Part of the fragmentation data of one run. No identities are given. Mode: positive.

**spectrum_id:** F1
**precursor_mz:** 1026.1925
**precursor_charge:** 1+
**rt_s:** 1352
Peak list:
832.0836/2.2
905.2330/5.7
906.1360/18.2
993.3728/28.0
994.1917/100.0
1009.2744/7.0
1010.2131/19.8

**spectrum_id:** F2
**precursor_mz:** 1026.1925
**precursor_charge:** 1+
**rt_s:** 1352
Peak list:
147.0657/24.2
149.0449/64.1
221.0844/51.0
225.0431/14.6
281.0513/19.3
400.9847/28.0
460.9514/34.0
534.9705/35.6
594.9375/53.9
608.9893/15.8
654.9039/30.7
668.9559/18.1
728.9229/100.0
742.9759/24.7

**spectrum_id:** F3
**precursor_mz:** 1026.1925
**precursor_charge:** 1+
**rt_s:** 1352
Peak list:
831.0793/2.0
905.1236/20.0
993.1122/100.0
1008.5393/3.6
1009.2086/16.2

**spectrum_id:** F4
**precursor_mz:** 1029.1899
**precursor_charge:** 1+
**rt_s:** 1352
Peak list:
147.0655/39.5
149.0447/100.0
221.0841/65.2
402.9812/23.5
460.9508/23.3
536.9680/26.1
596.9351/38.7
597.9349/27.0
656.9036/23.8
657.9015/27.3
729.9233/34.9
730.9205/89.5
731.9208/94.3
745.9731/23.9

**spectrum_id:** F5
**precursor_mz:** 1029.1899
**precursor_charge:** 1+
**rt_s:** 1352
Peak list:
907.1210/5.1
908.0817/16.9
995.2343/27.3
996.1462/100.0
1011.1556/6.8
1012.1345/22.3

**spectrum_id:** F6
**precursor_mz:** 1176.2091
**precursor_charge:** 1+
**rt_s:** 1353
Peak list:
952.0305/3.9
965.5198/2.4
966.1587/8.6
1038.9835/4.9
1040.0629/35.2
1054.0504/12.3
1070.1290/4.0
1128.0074/49.1
1142.0551/100.0
1142.7726/2.8
1144.0052/14.6
1159.0260/3.8
1160.1003/41.0

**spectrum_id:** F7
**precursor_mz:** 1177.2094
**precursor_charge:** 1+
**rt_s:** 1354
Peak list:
954.0413/2.5
968.0718/6.9
1041.1932/9.3
1042.0847/32.1
1055.3146/3.8
1056.0992/12.0
1072.1620/3.9
1129.0013/5.7
1130.0830/64.2
1144.0753/100.0
1144.8553/4.8
1145.9768/17.1
1161.6029/14.8
1162.2145/36.8

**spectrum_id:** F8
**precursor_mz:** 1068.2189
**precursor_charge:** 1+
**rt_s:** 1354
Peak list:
685.3376/20.9
778.9140/30.7
792.8058/30.5
840.8486/20.5
855.3326/39.0
913.1749/29.3
979.1197/22.4
993.5757/27.4
1010.7565/100.0
1030.6371/21.4
1046.2625/34.9
1050.9852/28.2
1051.9872/40.5
1053.0250/31.3

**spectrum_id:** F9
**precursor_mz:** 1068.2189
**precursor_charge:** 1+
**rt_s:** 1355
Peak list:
476.4745/64.7
609.4939/76.1
740.6132/100.0
762.1871/48.2
782.3947/76.4
785.7666/38.9
854.6389/61.8
892.7587/44.2
978.3538/37.4
980.2941/42.4
983.0641/29.1
1005.7670/30.7
1010.9385/30.1
1015.2402/53.4

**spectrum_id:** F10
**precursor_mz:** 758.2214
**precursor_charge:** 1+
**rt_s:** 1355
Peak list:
147.0658/19.5
149.0450/52.4
221.0846/50.5
225.0431/23.6
239.0953/11.7
281.0515/100.0
299.0619/56.7
326.9661/12.6
341.0182/73.6
344.9767/14.1
355.0703/44.4
359.0289/42.7
415.0372/53.1
429.0893/16.4

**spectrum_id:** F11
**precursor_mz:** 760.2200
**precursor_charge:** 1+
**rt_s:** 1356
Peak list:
149.0450/70.8
221.0846/52.6
225.0431/27.0
281.0515/100.0
282.0520/38.1
283.0487/39.5
299.0619/57.3
341.0182/59.6
342.0187/33.3
343.0162/41.5
355.0703/33.0
359.0288/35.0
415.0368/30.3
417.0350/38.3

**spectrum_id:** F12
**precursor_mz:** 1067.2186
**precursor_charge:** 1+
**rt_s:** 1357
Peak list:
503.1444/34.7
767.7255/66.5
785.5275/43.7
786.4564/32.8
823.6597/36.8
883.8384/31.3
954.7927/65.4
964.5037/39.1
991.7446/49.6
1007.6743/58.5
1049.2427/65.2
1049.8586/100.0
1050.7749/42.0
1056.0570/59.4

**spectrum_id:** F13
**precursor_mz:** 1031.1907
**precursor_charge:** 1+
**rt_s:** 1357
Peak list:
908.1476/3.4
909.1732/8.6
910.1201/17.1
996.6345/7.7
997.3552/41.9
998.1917/100.0
1012.7050/4.6
1013.4430/14.2
1014.2256/19.7

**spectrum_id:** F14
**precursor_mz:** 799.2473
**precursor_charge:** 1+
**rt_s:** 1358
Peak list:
184.0408/100.0
532.3444/10.8
547.4238/11.9
568.3463/6.2
614.6108/5.5
667.0796/9.1
679.4854/6.0
725.6163/4.0
738.6292/22.5
739.7156/30.5
740.6375/16.1
741.4235/4.4
781.5772/6.5
786.7134/4.6

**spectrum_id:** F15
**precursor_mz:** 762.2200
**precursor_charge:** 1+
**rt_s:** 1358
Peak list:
149.0448/100.0
221.0843/61.4
281.0510/92.4
282.0514/66.5
283.0481/91.0
299.0612/54.4
300.0619/42.1
301.0590/51.6
341.0176/42.2
342.0179/48.5
343.0153/71.1
357.0676/43.1
361.0263/42.2
417.0344/56.5

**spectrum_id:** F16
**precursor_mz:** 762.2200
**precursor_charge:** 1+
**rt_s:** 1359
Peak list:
281.0405/73.1
282.0656/57.0
283.0842/88.3
284.0317/28.7
301.0539/16.0
429.0951/19.6
430.1187/25.6
431.1243/58.0
432.1105/40.3
433.0934/25.6
504.1366/40.7
505.1401/100.0
506.1348/88.5
507.1010/61.1

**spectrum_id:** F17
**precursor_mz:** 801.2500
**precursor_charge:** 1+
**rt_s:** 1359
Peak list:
184.0990/100.0
186.2184/10.5
224.2820/11.1
518.3605/7.7
548.5306/10.3
549.4991/10.3
671.7722/19.6
741.7121/14.1
765.1448/16.7
765.8617/16.7
779.6890/21.8
782.8544/45.4
783.4759/16.2
792.7548/11.2

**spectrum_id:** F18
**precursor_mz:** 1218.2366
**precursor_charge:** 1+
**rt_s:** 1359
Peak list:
573.3454/35.4
593.2573/75.1
597.2664/21.3
796.7659/39.6
803.0022/37.6
966.0552/19.5
1043.2177/29.6
1085.8313/19.3
1123.7484/22.7
1124.7292/18.6
1157.3909/22.3
1187.0624/22.1
1201.0190/19.2
1207.2378/100.0

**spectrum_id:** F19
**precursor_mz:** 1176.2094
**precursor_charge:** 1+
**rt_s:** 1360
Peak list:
952.3748/5.8
953.1608/7.3
967.0988/12.7
1039.1218/3.5
1040.0277/11.2
1041.0428/62.9
1055.1854/13.6
1070.3390/4.4
1071.2080/12.5
1128.9757/80.9
1143.0496/100.0
1143.9529/3.0
1145.1436/24.1
1161.0637/28.4

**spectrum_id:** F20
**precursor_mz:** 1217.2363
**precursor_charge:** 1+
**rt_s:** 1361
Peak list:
485.1989/14.5
573.2610/16.0
796.7454/16.5
844.9321/28.8
882.8010/20.9
966.0606/13.8
1058.7091/25.7
1113.2941/16.9
1128.3363/15.5
1129.3407/100.0
1132.9347/27.8
1159.6064/25.0
1198.0146/18.2
1198.8785/24.3

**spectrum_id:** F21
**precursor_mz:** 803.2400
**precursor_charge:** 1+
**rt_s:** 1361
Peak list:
184.0739/82.9
401.0459/24.0
402.1199/14.3
415.3319/14.7
680.6201/17.2
715.0050/26.7
743.7174/14.4
759.7010/100.0
760.6905/30.3
768.6672/13.9
785.8719/15.9
787.1815/14.8
788.1171/13.7
794.8250/20.4

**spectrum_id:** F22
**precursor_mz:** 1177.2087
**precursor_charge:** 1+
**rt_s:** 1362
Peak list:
951.9650/4.6
965.1448/3.8
966.1108/6.1
1039.2012/7.5
1040.1334/36.5
1054.0781/15.3
1069.1549/3.8
1070.1704/12.7
1128.1237/47.9
1140.6008/2.8
1142.0448/100.0
1142.7714/3.0
1144.0438/14.0
1160.1143/15.1

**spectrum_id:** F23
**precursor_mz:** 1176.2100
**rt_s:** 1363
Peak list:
877.0257/3.2
951.1332/14.0
965.1926/12.9
1039.1063/65.6
1053.2389/16.0
1069.2324/14.9
1126.6727/16.2
1127.3097/52.3
1139.7998/4.1
1140.5594/12.1
1141.1743/100.0
1143.0819/19.7
1158.6483/5.4
1159.2737/16.5

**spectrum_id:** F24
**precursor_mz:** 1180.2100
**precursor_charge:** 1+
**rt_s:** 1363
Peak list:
954.0237/3.8
955.2067/4.2
968.6160/8.7
1042.0311/19.5
1043.1156/51.8
1056.0029/5.1
1057.1604/13.6
1073.0890/11.5
1130.0801/6.3
1131.0828/46.5
1145.0750/100.0
1147.0580/19.7
1162.4771/9.6
1163.2264/4.8

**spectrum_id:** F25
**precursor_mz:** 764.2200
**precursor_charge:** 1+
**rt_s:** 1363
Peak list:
149.0448/72.8
151.0416/70.8
281.0504/44.9
282.0510/45.6
283.0485/100.0
284.0495/55.7
285.0460/49.1
301.0586/68.8
343.0160/72.0
344.0147/51.9
345.0126/64.9
357.0672/41.5
361.0255/43.1
419.0317/48.6

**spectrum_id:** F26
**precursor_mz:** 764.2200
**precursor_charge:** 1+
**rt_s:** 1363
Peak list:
280.9878/31.4
282.0525/36.9
283.0527/80.5
284.0423/44.9
285.0363/42.6
431.1184/33.5
432.0858/38.8
433.1238/51.9
434.1077/20.9
505.1271/35.7
506.0929/47.9
507.0918/100.0
508.0816/56.1
509.0912/71.6

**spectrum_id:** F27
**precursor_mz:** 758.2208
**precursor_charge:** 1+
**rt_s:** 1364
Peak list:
147.0655/22.9
149.0447/57.0
221.0842/47.9
225.0427/26.3
239.0948/11.8
281.0510/100.0
299.0613/59.1
326.9653/12.6
341.0176/74.4
344.9759/12.8
355.0697/42.7
359.0283/43.1
415.0363/55.5
429.0884/16.0

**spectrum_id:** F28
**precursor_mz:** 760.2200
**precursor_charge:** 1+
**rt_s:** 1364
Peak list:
147.0655/32.5
149.0447/76.8
221.0841/62.1
281.0509/100.0
282.0516/40.2
283.0484/41.8
299.0612/52.8
341.0177/53.7
342.0184/34.3
343.0153/39.8
355.0695/34.1
359.0279/34.1
415.0357/33.5
417.0342/37.5

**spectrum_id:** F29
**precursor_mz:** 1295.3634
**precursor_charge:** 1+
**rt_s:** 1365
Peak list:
281.1063/13.6
341.0906/11.1
355.1369/40.5
356.1564/9.6
357.1308/8.6
371.0284/8.4
429.0818/42.8
430.1858/14.2
431.1297/17.6
503.1331/17.5
504.1200/9.7
1259.3254/11.8
1260.6403/53.2
1261.4047/100.0

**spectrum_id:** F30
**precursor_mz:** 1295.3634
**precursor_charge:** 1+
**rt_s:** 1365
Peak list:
280.9772/7.8
325.0485/4.2
341.0310/8.4
355.0376/26.4
356.1100/12.1
429.1053/35.2
430.1723/15.6
445.0727/8.0
503.0353/23.1
504.2314/7.6
577.2154/3.9
1243.9135/5.9
1259.0300/31.4
1260.2478/100.0

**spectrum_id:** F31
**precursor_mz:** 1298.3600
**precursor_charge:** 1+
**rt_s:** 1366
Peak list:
341.0966/6.8
355.0599/21.1
356.0781/9.0
429.0999/8.1
430.1407/13.2
431.2154/12.7
432.0054/9.2
446.1622/8.1
503.2199/11.3
505.0615/13.5
506.1147/11.6
1247.3472/9.0
1261.9906/24.5
1263.1740/100.0

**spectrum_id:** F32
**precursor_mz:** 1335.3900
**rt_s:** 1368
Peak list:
419.0023/86.1
430.9417/57.2
489.2524/51.1
842.2202/17.6
891.2482/75.4
922.8508/47.0
965.2202/21.2
1114.0183/57.6
1159.0255/39.7
1207.2643/17.4
1246.1842/93.3
1247.1593/100.0
1272.4166/59.4
1300.2778/56.1

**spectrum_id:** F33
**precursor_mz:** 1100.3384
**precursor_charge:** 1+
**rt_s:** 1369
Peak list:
265.1606/17.1
282.0476/22.2
355.2094/33.1
356.1453/33.5
430.1909/21.6
503.1682/27.6
817.5971/24.9
832.2104/17.3
985.3143/27.8
1013.1718/100.0
1038.3732/41.2
1041.2012/20.9
1059.4514/24.2
1078.1674/20.6

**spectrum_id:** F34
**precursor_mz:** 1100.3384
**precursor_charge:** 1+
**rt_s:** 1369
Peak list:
354.9943/24.7
429.1548/43.2
503.3615/32.5
536.0392/17.1
877.0016/17.3
877.9121/17.2
938.1044/45.8
1011.1386/19.3
1012.0041/100.0
1012.9943/35.0
1039.6498/63.7
1040.7888/31.6
1042.1888/24.0
1074.9038/18.7

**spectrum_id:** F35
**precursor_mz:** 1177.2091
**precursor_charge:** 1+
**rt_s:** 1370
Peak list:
819.2992/3.2
879.1088/2.9
1042.1257/42.2
1056.1210/10.2
1070.2571/3.4
1071.0382/7.3
1072.0859/15.6
1087.3599/2.9
1129.4440/6.0
1130.1875/39.6
1143.6879/15.3
1144.3790/37.0
1145.9998/29.4
1162.0587/100.0

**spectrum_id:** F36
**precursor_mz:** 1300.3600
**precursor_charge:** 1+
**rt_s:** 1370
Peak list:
1264.2645/43.9
1265.2375/100.0

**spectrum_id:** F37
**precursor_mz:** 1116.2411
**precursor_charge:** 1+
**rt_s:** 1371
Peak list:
906.1339/23.3
954.5855/15.4
980.2369/28.2
993.5507/32.2
994.3085/94.5
1010.4069/28.6
1027.4110/15.9
1067.6261/32.7
1068.3517/100.0
1081.7247/48.9
1082.4576/34.9
1084.3781/29.9
1098.9658/13.8
1100.1355/99.9

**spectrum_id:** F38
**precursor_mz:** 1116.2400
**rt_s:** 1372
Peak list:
262.3261/8.6
817.0497/16.3
905.0435/21.7
979.0870/34.4
993.1572/100.0
1009.1378/17.4
1028.0385/18.0
1067.1310/80.7
1074.9165/8.1
1081.2019/42.4
1082.1895/8.9
1083.1918/39.3
1098.6041/25.8
1099.2457/62.7

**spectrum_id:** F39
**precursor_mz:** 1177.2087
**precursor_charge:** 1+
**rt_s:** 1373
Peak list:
509.2917/7.0
953.0387/7.9
966.1041/5.1
967.2230/7.8
1041.0924/25.1
1055.2996/7.4
1057.1289/4.3
1071.2295/28.4
1118.9893/7.1
1129.1183/44.7
1143.1969/28.4
1145.0376/20.6
1160.1266/15.3
1161.2012/100.0

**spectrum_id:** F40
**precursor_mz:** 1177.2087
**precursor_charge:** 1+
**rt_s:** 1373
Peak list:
509.3022/6.4
891.9341/5.1
966.1193/8.0
1000.2846/5.5
1039.3143/12.8
1040.1128/44.3
1053.9418/22.5
1070.1692/20.5
1128.1028/45.4
1142.1647/56.3
1144.1608/23.6
1158.8765/4.7
1160.0707/100.0
1160.9094/4.8

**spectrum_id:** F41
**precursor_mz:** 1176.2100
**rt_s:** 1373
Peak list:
951.0809/9.0
954.2277/5.7
965.1850/13.3
1039.2018/47.1
1053.1145/27.0
1069.3463/17.8
1088.0100/7.9
1126.4849/8.0
1127.1642/60.5
1140.7039/9.4
1141.3296/47.0
1143.1708/29.2
1158.1620/15.1
1159.1241/100.0

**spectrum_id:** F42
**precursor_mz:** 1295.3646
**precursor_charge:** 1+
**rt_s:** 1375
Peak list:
355.0979/27.0
373.1202/13.1
429.1982/34.0
447.2092/16.8
504.2255/18.7
505.1105/14.5
534.9576/12.8
1011.3809/14.7
1211.7885/19.5
1236.9548/16.9
1245.6121/13.1
1251.9718/12.6
1260.5105/28.3
1261.3971/100.0

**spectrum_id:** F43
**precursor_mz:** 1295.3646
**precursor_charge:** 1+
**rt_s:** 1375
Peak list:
280.9012/11.4
355.0615/13.9
371.1086/8.6
429.1839/21.0
430.1705/24.0
445.2412/7.7
503.1604/11.1
504.1998/12.5
850.9244/8.4
1242.6938/12.2
1244.2683/11.0
1258.6724/27.2
1259.5809/19.2
1260.3835/100.0

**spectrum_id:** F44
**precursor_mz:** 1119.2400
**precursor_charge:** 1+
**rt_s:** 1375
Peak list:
894.0784/12.0
982.2577/27.6
996.2844/81.2
1012.2005/16.1
1059.0304/21.2
1061.2979/33.2
1069.5454/18.5
1070.3040/44.1
1074.7399/17.9
1084.3884/13.7
1086.3738/16.1
1100.7737/16.3
1101.6766/11.1
1102.3367/100.0

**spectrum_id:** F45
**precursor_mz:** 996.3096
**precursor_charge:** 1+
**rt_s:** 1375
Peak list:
149.0448/18.6
225.0425/13.8
266.9988/30.5
281.0511/45.8
282.0518/15.9
285.0097/47.2
286.0096/16.8
299.0613/25.6
341.0177/63.0
342.0182/25.7
355.0696/100.0
356.0704/52.8
359.0284/34.5
360.0296/17.9

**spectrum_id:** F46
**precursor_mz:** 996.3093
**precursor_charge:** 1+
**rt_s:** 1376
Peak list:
147.0655/5.2
149.0447/13.9
207.0321/5.1
221.0845/4.9
223.0635/9.9
225.0426/10.6
266.9991/27.9
281.0511/38.6
285.0096/38.3
299.0614/20.5
341.0177/53.4
355.0697/100.0
359.0282/32.4
429.0883/9.1

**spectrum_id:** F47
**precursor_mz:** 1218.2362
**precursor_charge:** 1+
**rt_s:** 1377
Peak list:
573.1811/38.1
574.2712/42.2
575.3436/72.2
593.4918/100.0
893.7408/38.3
914.7828/40.6
923.7211/34.1
1131.2515/35.0
1161.7427/53.1
1167.9742/78.5
1172.4733/81.4
1178.2195/56.6
1187.3771/46.3
1191.2957/51.1

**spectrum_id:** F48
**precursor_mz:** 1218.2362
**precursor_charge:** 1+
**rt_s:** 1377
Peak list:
573.2017/100.0
574.1804/8.2
591.2169/18.6
736.2668/8.6
892.9891/12.3
1042.1951/12.5
1073.2284/10.4
1117.0355/17.0
1169.3065/12.6
1172.4414/9.6
1181.1189/7.3
1185.9524/20.9
1198.5498/9.9
1199.9736/15.5

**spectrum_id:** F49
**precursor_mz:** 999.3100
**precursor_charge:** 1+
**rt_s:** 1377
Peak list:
149.0447/23.9
266.9984/32.1
281.0508/42.3
282.0507/25.2
285.0094/43.4
286.0095/29.5
299.0622/28.9
341.0169/59.9
342.0166/39.1
343.0169/24.4
355.0693/100.0
356.0709/71.1
357.0679/59.2
359.0265/29.8

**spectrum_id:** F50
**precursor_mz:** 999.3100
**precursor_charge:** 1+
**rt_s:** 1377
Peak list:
341.0479/41.8
355.0777/81.2
356.0455/76.7
357.1401/56.2
371.1192/100.0
372.0671/74.4
373.1858/76.9
429.1587/42.5
430.0862/48.1
431.1015/53.0
445.1520/64.7
446.1041/77.0
447.1188/90.2
448.1971/49.0

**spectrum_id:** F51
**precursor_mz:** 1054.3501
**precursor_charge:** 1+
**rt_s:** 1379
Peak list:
221.1030/5.4
354.9846/4.8
549.2070/5.1
549.9175/6.4
563.0250/5.5
757.4140/6.0
832.0792/25.0
878.0739/5.4
891.1542/9.4
892.1022/39.1
963.3013/17.2
965.3376/16.6
966.0963/100.0
995.3631/7.5

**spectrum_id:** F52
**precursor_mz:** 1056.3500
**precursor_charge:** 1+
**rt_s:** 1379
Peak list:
505.1180/27.1
626.1544/8.7
655.8849/7.6
685.0430/7.9
728.8573/33.0
756.6241/8.9
760.1396/22.5
834.0988/17.5
894.0944/53.9
965.6616/32.1
967.1047/24.7
968.0678/100.0
968.6910/14.5
1024.9548/15.3

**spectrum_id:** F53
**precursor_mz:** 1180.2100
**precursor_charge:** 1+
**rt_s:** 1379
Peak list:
835.7812/63.1
969.0352/34.0
1041.8320/30.2
1043.1500/67.0
1054.6587/36.9
1057.4137/27.9
1064.8600/69.5
1073.3536/100.0
1115.6980/33.7
1120.9658/67.2
1122.3829/69.1
1135.0293/81.2
1162.4508/94.7
1163.3007/43.6

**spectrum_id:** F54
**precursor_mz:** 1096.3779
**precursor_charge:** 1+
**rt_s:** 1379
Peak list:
369.0684/24.6
653.6498/18.7
787.3533/27.6
830.1061/24.3
835.8076/38.6
983.2501/31.2
1020.8210/43.3
1021.6283/100.0
1034.7621/10.8
1038.0459/12.8
1053.9028/7.5
1074.8677/9.4
1080.0405/74.3

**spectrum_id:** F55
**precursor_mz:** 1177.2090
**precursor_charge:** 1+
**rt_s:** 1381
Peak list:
809.7088/20.3
865.0411/17.1
907.1380/16.7
954.0923/23.7
967.2328/30.1
1007.0424/87.6
1041.1960/22.5
1071.3347/89.3
1088.9938/52.5
1089.8746/100.0
1092.7277/74.3
1116.6677/26.2
1143.3719/46.1
1161.3999/70.5

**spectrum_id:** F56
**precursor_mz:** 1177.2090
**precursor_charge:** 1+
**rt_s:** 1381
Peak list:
403.2776/8.9
630.7544/13.3
1023.4543/13.0
1045.5256/13.0
1070.1329/14.3
1088.6764/8.8
1089.3540/10.1
1090.6539/18.3
1091.7858/100.0
1092.5254/17.7
1093.1388/20.9
1119.7831/18.0
1159.0356/14.8
1160.1462/34.0

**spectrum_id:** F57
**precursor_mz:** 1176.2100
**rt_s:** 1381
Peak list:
731.8394/2.4
827.9335/4.2
951.1545/2.9
960.9006/4.4
1053.3456/2.6
1069.2614/2.6
1087.1144/3.6
1087.9431/7.3
1090.7357/100.0
1091.7336/44.9
1127.2054/5.2
1140.1312/3.6
1141.3413/8.1
1157.5426/2.7

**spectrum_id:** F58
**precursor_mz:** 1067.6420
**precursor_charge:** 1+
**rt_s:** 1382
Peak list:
553.2455/2.1
570.7966/2.1
787.3312/13.5
843.3936/80.7
899.4548/90.8
927.2150/2.0
955.5182/100.0
1011.5838/20.9

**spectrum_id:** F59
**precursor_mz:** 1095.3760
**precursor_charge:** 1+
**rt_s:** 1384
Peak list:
621.7643/48.9
912.9435/56.2
934.6931/34.9
939.5370/29.6
1014.1829/31.1
1020.5225/96.8
1036.8118/52.1
1053.6381/65.6
1063.5380/40.8
1077.2745/100.0
1078.1395/64.5
1078.9652/52.8
1086.6456/49.4
1091.8993/87.6

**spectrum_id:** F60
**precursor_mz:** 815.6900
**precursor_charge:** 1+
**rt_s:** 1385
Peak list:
184.0634/100.0
185.0398/28.2
186.0269/8.3
796.6936/3.7
797.7059/31.8

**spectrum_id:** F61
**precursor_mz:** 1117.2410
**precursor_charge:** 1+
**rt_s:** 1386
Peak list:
906.1849/19.6
979.2881/10.4
980.0668/17.2
993.3678/17.4
994.2901/38.0
1009.5110/19.6
1010.3056/80.6
1029.3673/10.9
1068.3099/27.1
1075.1562/10.7
1082.2665/100.0
1084.3235/31.4
1084.9414/9.2
1099.9355/41.4

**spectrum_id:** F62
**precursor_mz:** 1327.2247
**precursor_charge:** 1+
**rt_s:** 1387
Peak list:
1100.2875/7.6
1101.0913/9.8
1115.1798/12.9
1188.8451/38.5
1189.4806/15.1
1203.2775/15.0
1204.3711/18.5
1205.2002/22.2
1220.1768/6.0
1221.1975/20.1
1276.3429/18.7
1277.2209/100.0
1292.2559/13.5
1293.1307/85.1

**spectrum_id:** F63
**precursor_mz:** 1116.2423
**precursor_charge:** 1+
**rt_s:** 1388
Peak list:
979.0889/24.0
993.1159/23.3
1008.3612/18.0
1009.1504/100.0
1026.0001/7.7
1027.1003/9.1
1028.1034/29.0
1058.0177/7.1
1067.1383/20.5
1080.0698/11.4
1081.2008/66.7
1082.9784/22.0
1098.4495/16.6
1099.2094/44.6

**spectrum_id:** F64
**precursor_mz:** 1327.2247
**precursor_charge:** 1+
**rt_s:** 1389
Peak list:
1099.8579/17.3
1113.8721/21.0
1174.1576/6.1
1187.4702/10.2
1188.1948/43.4
1201.2976/4.8
1202.1913/13.6
1203.2727/7.6
1204.1967/18.8
1220.1992/22.7
1267.7812/6.6
1275.9838/100.0
1290.9578/6.8
1292.0115/86.5

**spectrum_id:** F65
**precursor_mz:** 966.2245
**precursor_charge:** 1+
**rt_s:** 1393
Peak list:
147.0656/27.1
149.0449/76.7
207.0322/10.8
221.0844/69.3
225.0428/22.5
239.0950/16.9
281.0514/25.0
299.0617/12.5
341.0178/12.9
400.9847/20.7
460.9512/34.7
534.9705/45.4
594.9375/55.3
668.9555/100.0

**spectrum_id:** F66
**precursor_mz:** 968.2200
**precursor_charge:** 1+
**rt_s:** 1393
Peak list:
147.0656/35.2
149.0448/100.0
221.0844/87.0
225.0431/25.7
281.0509/26.0
462.9498/19.4
534.9687/26.1
536.9689/33.7
594.9352/19.6
595.9368/24.4
596.9362/54.7
668.9540/29.1
669.9561/37.7
670.9551/98.3

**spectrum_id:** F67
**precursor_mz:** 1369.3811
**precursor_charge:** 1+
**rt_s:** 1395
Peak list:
324.9037/9.2
340.9715/13.6
354.9749/35.3
356.0555/10.5
429.0274/30.5
430.0151/15.3
431.1277/15.4
446.0492/8.5
503.1701/20.3
504.1364/11.5
1097.1045/9.0
1319.0394/11.7
1334.5094/79.7
1335.2655/100.0

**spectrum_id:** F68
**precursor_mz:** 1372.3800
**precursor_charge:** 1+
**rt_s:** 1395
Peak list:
341.0713/16.7
354.9926/27.3
356.2014/10.3
357.1976/14.9
373.2232/13.3
429.3033/30.3
430.1840/26.5
431.1324/71.2
432.1451/11.2
504.1946/21.8
505.2446/15.2
1335.3871/16.1
1336.6929/67.0
1337.4089/100.0

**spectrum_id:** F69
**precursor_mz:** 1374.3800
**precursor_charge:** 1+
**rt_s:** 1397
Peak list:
137.9649/64.1
164.8840/77.3
206.7693/79.0
248.8089/64.9
279.0576/65.0
325.8476/87.5
344.8476/66.2
347.9213/88.0
465.0853/75.2
736.1649/66.5
820.3125/71.9
939.4977/65.9
1104.9474/75.7
1171.1140/100.0

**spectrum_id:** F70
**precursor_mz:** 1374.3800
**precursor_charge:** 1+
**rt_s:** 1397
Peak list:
356.1042/21.6
357.1552/18.6
1338.5536/42.7
1339.3356/100.0

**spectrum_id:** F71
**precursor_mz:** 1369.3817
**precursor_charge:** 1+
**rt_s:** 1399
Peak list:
341.0657/9.1
355.0959/41.7
356.1317/9.9
369.1810/7.4
429.1338/32.0
430.1797/30.3
445.1818/7.6
503.2861/27.1
504.1851/17.8
1096.0902/8.7
1317.7524/7.5
1332.8394/41.3
1333.6958/37.5
1334.4182/100.0

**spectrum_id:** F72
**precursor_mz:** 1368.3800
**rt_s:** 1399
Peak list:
281.1045/14.0
325.0448/5.5
341.0319/15.4
355.1495/53.1
371.0862/6.2
429.0778/68.9
445.1762/10.6
503.0438/34.9
519.2031/4.7
577.1785/11.4
963.2343/5.9
1330.6835/4.9
1332.0009/24.0
1333.1477/100.0

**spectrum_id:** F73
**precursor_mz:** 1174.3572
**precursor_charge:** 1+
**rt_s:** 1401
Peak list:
282.1765/63.2
356.2209/92.9
429.2613/86.6
503.1154/75.9
547.3741/79.9
651.0403/71.8
843.5575/58.4
1087.1317/61.7
1090.0420/100.0
1095.9769/49.4
1111.5093/77.8
1112.3890/76.4
1113.8529/66.9
1140.2102/68.0

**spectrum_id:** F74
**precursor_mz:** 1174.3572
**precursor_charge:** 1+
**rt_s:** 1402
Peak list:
341.0518/21.7
355.0424/62.9
429.1492/52.4
503.0851/25.3
519.2332/43.1
547.2664/59.2
818.2036/17.4
920.6602/14.9
1084.8468/15.3
1086.1090/18.2
1089.7982/100.0
1111.1738/41.7
1151.2621/19.8
1156.0239/18.2

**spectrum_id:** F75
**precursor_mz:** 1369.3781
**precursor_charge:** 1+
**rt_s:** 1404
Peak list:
283.7903/11.7
341.1010/23.4
355.0832/48.2
357.1210/20.5
417.2411/13.7
429.1053/28.4
430.0090/18.3
431.1299/50.6
503.1822/14.8
504.1750/16.8
506.0764/27.1
1335.4701/59.7
1336.5046/100.0
1350.1260/25.2

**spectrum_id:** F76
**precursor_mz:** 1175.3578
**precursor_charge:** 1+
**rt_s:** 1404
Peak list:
356.2415/81.3
357.2406/19.6
430.2229/27.8
445.3970/40.1
504.2808/41.7
531.1191/44.8
734.4828/29.7
1089.2933/20.5
1092.8329/48.1
1112.7296/19.7
1113.5306/100.0
1114.4952/48.8
1120.3521/22.6
1159.9576/57.6

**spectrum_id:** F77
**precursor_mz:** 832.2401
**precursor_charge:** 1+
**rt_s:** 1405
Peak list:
147.0656/10.6
149.0449/27.8
221.0844/47.7
225.0429/14.8
239.0951/12.7
266.9991/12.3
281.0513/51.9
285.0098/18.5
299.0616/28.4
341.0179/28.1
355.0699/100.0
359.0285/15.7
400.9846/13.4
415.0367/24.1

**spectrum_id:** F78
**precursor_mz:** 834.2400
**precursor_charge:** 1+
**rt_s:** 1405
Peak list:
147.0656/19.3
149.0448/50.9
221.0843/68.9
225.0428/24.1
281.0512/68.9
282.0518/24.5
283.0484/25.0
285.0096/24.1
299.0615/34.2
341.0176/27.5
355.0699/100.0
356.0706/50.7
357.0677/69.0
417.0351/19.1

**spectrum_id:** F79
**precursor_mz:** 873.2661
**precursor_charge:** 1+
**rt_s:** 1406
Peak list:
194.1545/22.5
631.3867/16.7
718.8565/33.7
744.6075/43.6
782.6079/31.2
787.5449/43.1
796.9468/35.5
798.6919/40.8
812.7927/24.3
827.7990/29.0
838.6744/25.6
854.5390/100.0
856.0310/18.3
856.6831/33.0

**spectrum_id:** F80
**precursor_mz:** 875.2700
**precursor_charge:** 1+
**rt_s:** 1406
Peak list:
281.1103/62.7
339.2829/44.7
477.4118/27.5
586.1940/48.6
624.6553/42.0
677.5487/31.5
742.1806/79.6
806.3535/46.1
815.2529/44.8
816.7311/93.8
828.9974/33.8
841.8408/41.9
856.6672/27.9
857.6806/100.0

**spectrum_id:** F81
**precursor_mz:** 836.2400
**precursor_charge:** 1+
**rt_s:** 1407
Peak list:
149.0449/42.3
221.0845/54.8
223.0804/26.5
281.0512/40.3
282.0512/25.3
283.0479/41.6
299.0616/24.9
301.0590/28.8
343.0160/25.0
355.0696/52.8
356.0705/50.8
357.0680/100.0
358.0684/34.1
359.0630/22.4

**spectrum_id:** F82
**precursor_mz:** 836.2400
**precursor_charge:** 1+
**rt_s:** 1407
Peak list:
269.0536/9.5
281.0442/14.8
282.0549/10.5
283.0140/19.8
355.0836/61.9
356.1033/54.5
357.0692/100.0
358.0757/38.1
359.0514/30.1
431.0839/13.7
505.1171/18.5
506.1167/13.3
507.1032/14.9
819.1517/15.6

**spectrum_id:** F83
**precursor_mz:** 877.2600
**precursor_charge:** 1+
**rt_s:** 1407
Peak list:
430.0128/58.1
577.6341/21.3
579.0878/26.6
656.4309/56.6
659.5304/33.7
761.9464/23.8
788.9505/33.2
789.8749/49.1
804.6292/24.1
817.4099/100.0
847.6398/22.4
850.5338/45.7
860.1689/31.5
860.8169/68.0

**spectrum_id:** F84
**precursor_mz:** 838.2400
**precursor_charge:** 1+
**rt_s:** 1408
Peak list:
283.0216/20.1
283.9891/12.4
355.0549/23.6
356.0592/39.5
357.0361/100.0
358.0356/71.0
359.0208/72.0
360.0298/21.3
360.9937/12.4
433.0685/12.4
507.0599/17.7
778.5931/55.9
779.5868/18.8
821.1214/15.4

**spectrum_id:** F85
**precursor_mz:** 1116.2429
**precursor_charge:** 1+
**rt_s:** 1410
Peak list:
759.9409/12.9
838.0363/11.9
875.6832/20.2
879.9773/14.6
893.0389/12.6
894.1920/16.4
954.1155/11.7
1025.9592/12.1
1027.2123/21.4
1027.9730/100.0
1057.7072/12.4
1058.5505/14.5
1074.8760/25.7
1075.7382/13.8

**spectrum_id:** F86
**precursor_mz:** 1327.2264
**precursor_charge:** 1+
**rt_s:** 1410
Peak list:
1101.2158/15.2
1189.0780/73.5
1203.1908/37.1
1204.5061/24.7
1205.2159/54.2
1220.5277/28.9
1221.2543/37.0
1243.2903/25.8
1277.2029/85.5
1292.1008/19.5
1293.2628/100.0
1305.5527/13.1
1310.0812/29.3
1310.8490/12.6

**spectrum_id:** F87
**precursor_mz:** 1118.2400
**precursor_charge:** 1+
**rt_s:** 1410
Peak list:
790.7653/96.8
793.5428/51.3
816.8044/45.8
915.7178/54.8
1012.5517/49.9
1028.1017/59.4
1029.9139/54.9
1075.1760/82.3
1076.0278/97.5
1077.2435/55.0
1078.9304/47.0
1082.7568/100.0
1083.5541/68.3
1100.9153/85.4

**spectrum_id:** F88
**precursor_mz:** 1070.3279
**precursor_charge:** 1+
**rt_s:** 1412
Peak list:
282.0894/40.7
341.1510/35.0
355.1487/81.1
356.0829/42.7
371.1449/35.3
372.1524/67.0
429.0256/60.6
430.2297/47.1
445.1850/100.0
446.1221/59.7
727.5950/71.1
983.3973/42.0
1014.7075/53.7
1015.7330/91.3

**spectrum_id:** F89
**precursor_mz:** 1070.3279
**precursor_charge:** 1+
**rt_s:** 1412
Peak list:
267.1064/12.9
281.1168/15.1
325.0107/10.5
341.1440/26.9
355.1555/55.1
371.1913/52.1
429.1627/47.3
445.2466/50.5
503.1510/25.6
519.2452/13.7
957.6865/13.2
958.8096/14.9
1013.7303/64.7
1014.7669/100.0

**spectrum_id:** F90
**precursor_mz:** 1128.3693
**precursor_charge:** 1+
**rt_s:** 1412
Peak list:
327.0302/17.6
355.1219/26.5
429.1150/79.2
430.1839/78.2
446.1641/22.3
453.1198/18.7
503.1205/31.3
575.1501/14.8
578.1756/16.1
1038.3842/100.0
1041.2892/26.7
1093.4230/30.7
1110.7759/26.3
1111.9298/21.8

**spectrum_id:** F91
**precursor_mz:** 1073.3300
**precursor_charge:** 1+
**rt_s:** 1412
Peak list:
328.9787/6.6
358.1464/6.4
359.8478/9.0
371.1505/11.5
372.1284/12.1
445.2126/12.1
446.1599/6.3
447.2710/10.1
465.5682/24.9
505.2882/8.9
727.5421/48.5
728.5276/100.0
729.5919/10.4
872.0267/8.3

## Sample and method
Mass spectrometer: LTQ Velos ETD
Study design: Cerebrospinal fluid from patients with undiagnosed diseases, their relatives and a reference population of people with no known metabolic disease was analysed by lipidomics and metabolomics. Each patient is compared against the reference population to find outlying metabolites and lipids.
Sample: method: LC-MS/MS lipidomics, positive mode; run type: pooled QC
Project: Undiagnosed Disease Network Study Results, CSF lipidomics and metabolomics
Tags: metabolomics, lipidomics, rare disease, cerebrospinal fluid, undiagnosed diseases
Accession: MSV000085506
